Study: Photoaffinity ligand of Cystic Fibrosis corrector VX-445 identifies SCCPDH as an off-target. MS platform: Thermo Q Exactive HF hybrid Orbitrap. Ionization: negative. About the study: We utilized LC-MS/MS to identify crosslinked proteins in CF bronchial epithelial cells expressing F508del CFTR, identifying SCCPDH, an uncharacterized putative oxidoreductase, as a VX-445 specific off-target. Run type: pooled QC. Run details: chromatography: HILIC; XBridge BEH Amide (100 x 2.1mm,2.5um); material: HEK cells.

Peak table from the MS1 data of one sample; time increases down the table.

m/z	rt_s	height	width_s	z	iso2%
287.013	161	3.4e4	7	-	-
475.021	161	3.9e4	14	-	-
435.008	161	3.8e4	22	-	-
427.021	161	3.5e4	7	-	-
204.989	161	3.1e4	15	-	-
493.012	161	3.0e4	12	-	-
385.011	162	3.9e4	26	-	-
447.009	162	3.8e4	13	-	-
332.999	162	3.7e4	52	-	-
252.737	162	3.0e4	4	-	-
519.009	162	2.9e4	10	-	-
305.004	162	3.9e4	6	-	-
445.031	162	3.5e4	17	-	-
435.026	162	2.8e4	17	-	-
335.014	162	4.1e4	21	-	-
295.001	162	3.7e4	7	-	-
491.016	162	3.6e4	9	-	-
272.998	162	3.1e4	6	-	-
350.990	162	3.0e4	38	-	-
268.986	162	3.0e4	24	-	-
80.917	163	1.2e5	14	-	-
862.555	163	8.3e4	13	-	-
389.005	163	5.9e4	18	-	-
331.022	163	3.9e4	10	-	-
106.041	163	1.3e5	2	-	-
525.019	163	3.6e4	8	-	-
363.028	163	3.1e4	5	-	-
88.817	163	8.9e4	2	-	-
513.018	163	4.6e4	15	-	-
208.786	163	3.8e4	7	-	-
533.006	163	3.4e4	7	-	-
467.033	163	3.2e4	10	-	-
441.019	163	2.9e4	18	-	-
176.817	164	7.5e4	15	-	-
331.002	164	3.6e4	23	-	-
302.990	164	3.5e4	19	-	-
88.967	164	5.1e4	2	-	-
403.002	164	3.6e4	16	-	-
501.000	164	3.0e4	21	-	-
301.011	164	4.0e4	20	-	-
461.006	164	3.1e4	16	-	-
180.812	165	6.5e4	12	-	-
807.504	165	3.3e4	15	-	-
483.046	165	3.1e4	12	-	-
313.011	165	2.9e4	7	-	-
206.789	165	7.0e4	8	-	-
204.791	165	5.2e4	9	-	-
889.580	165	4.2e4	12	-	-
353.004	165	4.1e4	51	-	-
374.990	165	3.9e4	22	-	-
212.997	165	3.5e4	8	-	-
361.012	165	4.0e4	4	-	-
399.026	165	3.0e4	15	-	-
835.536	166	1.6e5	11	-	-
341.004	166	8.2e4	36	-	-
368.999	166	7.0e4	25	-	-
451.039	166	3.5e4	4	-	-
88.040	166	2.1e5	3	-	-
418.996	166	4.7e4	15	-	-
182.987	166	3.6e4	10	-	-
187.941	166	6.7e4	25	-	-
397.012	166	4.1e4	6	-	-
284.999	166	3.9e4	20	-	-
329.005	166	3.3e4	27	-	-
262.994	166	3.2e4	10	-	-
579.028	166	3.0e4	11	-	-
407.015	166	3.0e4	10	-	-
863.567	166	1.8e5	12	1	-
178.815	166	1.3e5	15	-	-
242.064	166	5.1e4	5	-	-
836.539	167	8.0e4	12	-	-
382.997	167	3.8e4	18	-	-
223.020	167	3.3e4	6	-	-
381.018	167	4.6e4	21	-	-
425.025	167	3.3e4	10	-	-
370.995	167	3.0e4	16	-	-
349.012	168	4.8e4	19	-	-
140.986	168	4.6e4	12	-	-
188.061	168	1.4e5	11	-	-
187.047	168	2.9e4	6	-	-
828.564	168	3.1e4	11	-	-
267.009	169	3.0e4	18	-	-
223.000	169	3.9e4	11	-	-
186.922	169	3.4e4	12	-	-
865.572	169	2.9e4	11	-	-
837.543	169	2.8e4	11	-	-
466.996	170	3.1e4	20	-	-
106.041	171	1.5e5	2	-	-
354.984	171	2.9e4	13	-	-
343.002	172	3.0e4	18	-	-
555.009	172	2.8e4	3	-	-
224.999	173	2.9e4	10	-	-
134.046	173	2.1e5	5	-	-
141.867	174	3.4e4	19	-	-
164.835	174	8.7e4	19	-	-
134.046	175	2.1e5	1	-	-
132.867	175	2.1e5	8	-	-
313.052	175	3.5e4	15	-	-
116.928	175	8.8e4	41	-	-
178.920	175	8.4e4	32	-	-
180.917	175	2.9e4	21	-	-
106.040	176	1.4e5	1	-	-
187.860	176	8.4e4	21	-	-
106.040	177	7.6e4	1	-	-
189.858	178	5.5e4	19	-	-
134.046	178	2.1e5	5	1	-
189.033	178	1.8e5	6	-	-
301.048	178	2.8e4	7	-	-
155.046	179	5.3e4	5	-	-
162.022	179	4.2e4	6	-	-
106.041	180	1.2e5	1	-	-
265.083	180	9.0e4	5	-	-
135.030	181	9.0e4	13	-	-
174.001	182	5.1e4	23	-	-
132.867	183	2.3e5	18	-	-
160.061	183	1.6e5	5	-	-
106.041	183	1.5e5	1	-	-
192.033	185	3.3e4	6	-	-
146.982	186	4.3e4	24	-	-
106.040	188	8.6e4	1	-	-
134.046	190	1.8e5	7	-	-
306.058	190	1.0e5	15	-	-
279.039	190	1.8e5	14	1	-
333.094	191	2.3e5	12	1	-
243.062	191	2.0e5	13	-	-
289.068	191	5.3e4	13	-	-
89.021	191	3.8e4	8	-	-
157.011	191	1.0e5	27	-	-
162.041	192	4.7e4	14	-	-
313.099	192	5.8e4	15	-	-
357.055	192	5.5e4	15	-	-
106.041	192	1.3e5	1	-	-
281.036	193	5.7e4	15	-	-
302.066	193	1.8e5	17	1	-
266.090	193	2.9e4	15	-	-
134.046	194	1.9e5	11	-	-
175.024	197	3.3e4	6	-	-
331.078	197	9.4e4	6	1	-
304.063	197	5.8e4	17	-	-
380.082	197	3.3e4	16	-	-
230.960	198	4.1e4	11	-	-
329.085	198	5.8e4	17	-	-
144.967	199	3.1e4	12	-	-
171.986	199	3.0e4	12	-	-
354.106	199	1.8e5	8	-	-
199.022	199	1.3e5	15	-	-
106.041	199	9.1e4	1	-	-
197.006	199	1.4e5	9	-	-
227.937	199	2.8e4	10	-	-
201.088	200	4.9e4	5	-	-
106.040	200	7.3e4	1	-	-
88.012	200	6.0e4	10	-	-
154.996	200	4.7e4	13	-	-
106.040	202	1.3e5	1	-	-
200.986	202	3.7e4	5	-	-
106.041	204	8.3e4	1	-	-
171.946	205	4.6e4	60	-	-
151.025	205	1.7e5	14	-	-
106.040	206	1.2e5	1	-	-
75.009	207	6.9e4	16	-	-
106.041	209	4.8e4	1	-	-
132.867	212	2.4e5	14	-	-
157.036	212	2.2e5	13	-	-
106.041	213	3.6e4	1	-	-
106.040	216	1.1e5	1	-	-
89.027	218	2.8e4	1	-	-
106.040	219	1.1e5	1	-	-
173.045	220	8.1e4	7	-	-
146.982	220	3.1e4	22	-	-
106.041	221	9.1e4	1	-	-
146.965	223	4.3e4	34	-	-
106.040	227	6.9e4	1	-	-
307.112	228	5.8e4	11	-	-
224.999	230	4.2e4	18	-	-
116.034	230	3.6e4	6	-	-
201.038	230	1.8e5	17	-	-
106.040	230	8.5e4	1	-	-
245.114	231	3.2e4	6	-	-
157.011	232	1.6e5	22	-	-
174.001	232	1.1e5	15	-	-
258.916	232	2.9e4	17	-	-
194.103	233	1.7e5	10	-	-
94.981	233	9.8e4	10	-	-
180.972	233	3.1e4	12	-	-
230.988	233	3.0e4	23	-	-
106.040	233	2.0e5	1	-	-
83.025	233	3.1e4	14	-	-
323.014	234	7.9e4	21	-	-
170.987	234	7.5e4	105	-	-
347.121	234	3.1e4	8	-	-
257.089	234	3.0e4	8	-	-
132.990	234	3.0e4	19	-	-
387.009	234	3.0e4	24	-	-
115.020	234	2.9e4	16	-	-
479.034	234	2.8e4	18	-	-
190.993	234	3.1e4	22	-	-
189.931	234	3.0e4	21	-	-
106.041	234	1.6e5	1	-	-
192.928	234	5.1e4	21	-	-
273.017	235	7.4e4	19	-	-
190.928	235	1.8e5	24	-	-
209.004	235	8.4e4	20	-	-
304.987	235	3.2e4	30	-	-
187.047	235	3.0e4	18	-	-
215.023	236	1.7e5	10	-	-
136.862	236	1.3e5	17	-	-
146.938	236	1.1e5	26	-	-
144.991	236	8.5e4	19	-	-
355.020	236	7.1e4	24	-	-
289.012	236	3.8e4	23	-	-
269.006	236	3.4e4	17	-	-
98.907	236	3.4e4	15	-	-
164.996	236	3.3e4	18	-	-
427.021	236	3.1e4	12	-	-
92.996	236	1.6e5	20	-	-
175.024	236	3.5e4	6	-	-
106.041	236	8.1e4	1	-	-
187.041	236	3.6e4	12	-	-
142.992	237	3.3e4	18	-	-
186.998	237	3.6e4	18	-	-
305.023	237	5.2e4	19	-	-
146.923	237	3.9e4	38	-	-
144.029	237	3.5e4	5	-	-
387.026	238	5.6e4	19	-	-
146.987	238	5.3e4	21	-	-
152.996	238	6.0e4	21	-	-
219.068	238	5.7e4	9	-	-
254.990	238	3.0e4	22	-	-
330.117	238	3.0e4	9	-	-
208.072	238	7.6e4	18	-	-
191.013	238	3.5e4	18	-	-
145.050	238	3.5e4	14	-	-
144.041	238	5.8e4	18	-	-
235.926	238	4.7e4	88	-	-
176.997	239	6.4e4	20	-	-
355.002	239	3.0e4	33	-	-
133.050	239	3.3e4	14	-	-
233.004	239	3.3e4	21	-	-
262.130	240	5.7e4	7	-	-
383.015	240	5.0e4	20	-	-
223.020	240	4.4e4	18	-	-
237.000	240	2.9e4	16	-	-
231.931	240	2.2e5	21	-	-
144.102	240	7.6e4	7	-	-
188.092	240	4.2e4	7	-	-
141.016	240	3.0e4	8	-	-
94.995	240	8.8e4	18	-	-
154.992	240	3.7e4	19	-	-
258.060	240	3.4e4	5	-	-
73.029	240	5.3e4	7	-	-
102.056	240	3.3e4	4	-	-
167.055	241	1.4e5	10	-	-
308.998	241	7.5e4	22	-	-
214.033	241	5.8e4	5	-	-
212.998	241	3.0e4	21	-	-
134.046	241	9.4e4	18	-	-
127.001	241	4.4e4	17	-	-
231.023	241	3.5e4	5	-	-
128.996	241	4.3e4	20	-	-
102.948	241	2.8e4	21	-	-
213.148	242	2.2e5	15	1	-
139.984	242	1.9e5	12	-	-
106.040	242	9.2e4	1	-	-
107.025	242	5.3e4	19	-	-
159.007	242	3.5e4	18	-	-
232.931	242	3.1e4	7	-	-
135.006	242	3.2e4	17	-	-
451.038	242	3.2e4	22	-	-
109.040	242	2.9e4	56	-	-
337.029	243	5.1e4	18	-	-
369.018	243	2.9e4	18	-	-
547.022	243	2.9e4	17	-	-
255.026	243	3.5e4	18	-	-
164.835	244	3.5e4	8	-	-
160.841	245	1.0e5	8	-	-
162.838	245	1.0e5	8	-	-
146.965	246	6.1e4	6	-	-
165.076	247	4.6e4	5	-	-
475.022	247	2.9e4	12	-	-
407.037	249	6.5e4	9	-	-
189.040	250	7.8e4	6	-	-
361.094	250	4.5e4	8	-	-
383.075	250	3.6e4	8	-	-
339.049	251	2.3e5	9	1	-
633.101	251	6.1e4	7	-	-
385.055	251	4.8e4	7	-	-
565.113	251	1.9e5	7	-	-
416.991	251	5.0e4	8	-	-
837.184	251	3.9e4	6	-	-
566.117	252	4.3e4	7	1	-
544.135	252	9.6e4	7	1	-
334.057	253	1.3e5	7	-	-
542.134	253	3.4e4	7	-	-
815.202	254	4.5e4	6	1	-
432.131	254	5.7e4	3	1	-
160.061	254	2.1e5	7	-	-
106.040	254	4.3e4	1	-	-
187.860	255	8.9e4	2	-	-
601.090	255	6.0e4	4	1	37
189.858	255	5.4e4	2	-	-
141.867	255	3.2e4	2	-	-
329.020	255	8.5e4	4	-	-
315.833	255	4.1e4	2	-	-
623.073	255	3.5e4	3	-	-
317.830	255	3.3e4	2	-	-
331.017	256	3.2e4	3	-	-
261.088	256	3.0e4	8	-	-
637.068	256	2.9e4	2	-	-
158.846	256	2.1e5	2	-	-
197.796	256	5.1e4	3	-	-
213.889	257	8.3e4	4	-	-
369.036	257	3.6e4	37	-	-
198.808	257	2.1e5	19	-	-
127.869	257	1.6e5	3	-	-
196.811	257	1.5e5	9	-	-
197.818	257	6.4e4	6	-	-
215.886	257	4.9e4	3	-	-
195.821	257	4.8e4	4	-	-
215.868	257	4.4e4	4	-	-
578.111	257	3.2e4	4	-	-
271.079	257	3.2e4	8	-	-
217.865	257	3.1e4	2	-	-
179.840	257	1.5e5	2	-	-
181.837	257	1.3e5	3	-	-
581.105	257	1.0e5	4	-	-
134.894	257	6.4e4	2	-	-
183.834	257	4.9e4	4	-	-
163.846	257	3.9e4	2	-	-
401.068	257	3.2e4	3	-	-
149.045	257	3.0e4	8	-	-
209.833	258	1.3e5	2	-	-
580.111	258	8.8e4	4	-	-
197.797	258	6.1e4	4	-	-
195.800	258	5.2e4	4	-	-
161.849	258	4.5e4	3	-	-
168.077	258	4.4e4	6	-	-
280.070	258	3.7e4	3	-	-
364.996	258	3.3e4	3	-	-
197.038	258	4.9e4	5	-	-
256.994	258	3.1e4	2	-	-
267.074	259	1.8e5	14	-	-
299.866	259	5.1e4	2	-	-
199.035	259	4.6e4	4	-	-
139.019	259	1.7e5	7	-	-
223.900	259	4.9e4	17	-	-
513.018	259	3.0e4	21	-	-
258.819	260	1.7e5	14	-	-
310.039	260	1.0e5	5	-	-
306.041	260	9.8e4	5	-	-
260.816	260	6.1e4	14	-	-
417.000	260	3.8e4	14	-	-
263.889	260	3.6e4	3	-	-
409.014	260	3.6e4	4	-	-
303.050	260	8.3e4	5	-	-
201.040	260	5.2e4	4	-	-
150.886	260	3.7e4	6	-	-
309.045	260	3.5e4	3	-	-
123.901	260	5.1e4	4	-	-
297.065	260	3.0e4	3	-	-
261.813	261	1.0e5	15	-	-
172.842	261	6.8e4	14	-	-
334.997	261	5.2e4	16	-	-
324.993	261	3.0e4	19	-	-
268.077	261	2.9e4	7	-	-
250.995	261	2.8e4	2	-	-
386.990	261	2.8e4	2	-	-
172.830	261	7.9e4	12	-	-
317.006	261	6.1e4	16	-	-
363.028	261	2.9e4	18	-	-
331.022	261	4.2e4	6	-	-
461.006	261	3.5e4	7	-	-
185.006	261	3.5e4	11	-	-
137.873	261	3.3e4	6	-	-
479.016	261	3.2e4	3	-	-
154.992	261	3.1e4	6	-	-
102.056	262	7.7e4	4	-	-
333.800	262	3.2e4	4	-	-
167.835	262	2.9e4	7	-	-
380.999	262	2.9e4	13	-	-
170.833	262	1.2e5	14	-	-
229.134	262	8.6e4	7	-	-
168.836	262	8.0e4	13	-	-
440.999	262	3.4e4	4	-	-
128.035	262	3.4e4	7	-	-
180.859	262	3.1e4	9	-	-
252.994	262	6.5e4	14	-	-
173.842	262	4.2e4	6	-	-
154.868	262	4.0e4	12	-	-
519.027	262	3.9e4	4	-	-
171.845	262	3.8e4	5	-	-
505.011	262	3.7e4	9	-	-
169.833	262	3.6e4	5	-	-
406.996	262	3.0e4	16	-	-
161.347	262	2.8e4	4	-	-
235.003	263	6.6e4	10	-	-
226.049	263	4.6e4	6	-	-
483.008	263	3.9e4	9	-	-
134.894	263	1.9e5	7	-	-
351.102	263	1.3e5	8	-	-
305.023	263	3.2e4	13	-	-
